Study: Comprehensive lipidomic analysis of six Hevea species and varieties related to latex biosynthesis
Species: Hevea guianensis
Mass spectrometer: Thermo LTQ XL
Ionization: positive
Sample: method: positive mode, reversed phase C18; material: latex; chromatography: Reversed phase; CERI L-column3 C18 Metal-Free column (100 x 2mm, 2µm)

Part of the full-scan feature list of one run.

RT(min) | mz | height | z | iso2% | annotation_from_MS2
11.84 | 368.4 | 9.9e3 | 1 | - |
12.95 | 540.4 | 2.4e4 | 1 | - |
12.99 | 340.3 | 1.7e4 | - | - |
12.99 | 715.2 | 1.3e4 | - | - | C31H38Cl2FN4O10+
13.10 | 737.6 | 1.5e4 | 1 | - |
13.54 | 413.3 | 1.5e4 | 1 | - |
13.55 | 715.2 | 1.6e4 | - | - |
13.76 | 978.7 | 1.1e4 | 1 | - |
13.76 | 950.6 | 9.6e3 | 1 | - |
13.91 | 546.5 | 1.0e4 | - | - |
14.07 | 638.4 | 1.2e4 | 1 | - |
14.14 | 697.2 | 1.0e4 | - | - |
14.39 | 1006.7 | 2.9e4 | 1 | - |
14.39 | 1034.7 | 1.9e4 | 1 | - |
14.46 | 640.5 | 1.3e5 | 1 | 8 |
14.46 | 397.4 | 5.9e4 | 1 | - | C29H49+
14.46 | 618.5 | 5.2e4 | 1 | - |
14.46 | 656.4 | 2.5e4 | 1 | - |
14.46 | 204.1 | 1.8e4 | - | - |
14.86 | 962.7 | 9.0e4 | 1 | 24 |
14.86 | 934.6 | 8.9e4 | 1 | 20 |
14.86 | 955.6 | 2.7e4 | 1 | - |
14.86 | 599.4 | 2.1e4 | 1 | - |
14.86 | 939.6 | 1.7e4 | 1 | - |
14.93 | 568.5 | 2.4e4 | 1 | - |
14.93 | 371.1 | 1.1e4 | 1 | - |
15.21 | 327.3 | 4.8e4 | - | - |
15.28 | 493.3 | 2.6e4 | 1 | - |
15.28 | 765.6 | 1.3e4 | 1 | - |
15.33 | 328.3 | 1.9e4 | - | - |
15.33 | 829.6 | 1.5e4 | 1 | - |
15.65 | 653.4 | 4.3e4 | 1 | 10 |
15.65 | 1019.6 | 1.6e4 | 1 | - |
15.65 | 1014.6 | 1.2e4 | 1 | - |
15.77 | 610.6 | 1.6e4 | 1 | - |
15.84 | 679.5 | 4.2e4 | 1 | - |
15.84 | 724.5 | 1.0e4 | - | - |
15.91 | 640.6 | 9.7e3 | - | - |
16.08 | 1226.8 | 1.8e4 | 1 | - |
16.08 | 1254.8 | 1.2e4 | 1 | - |
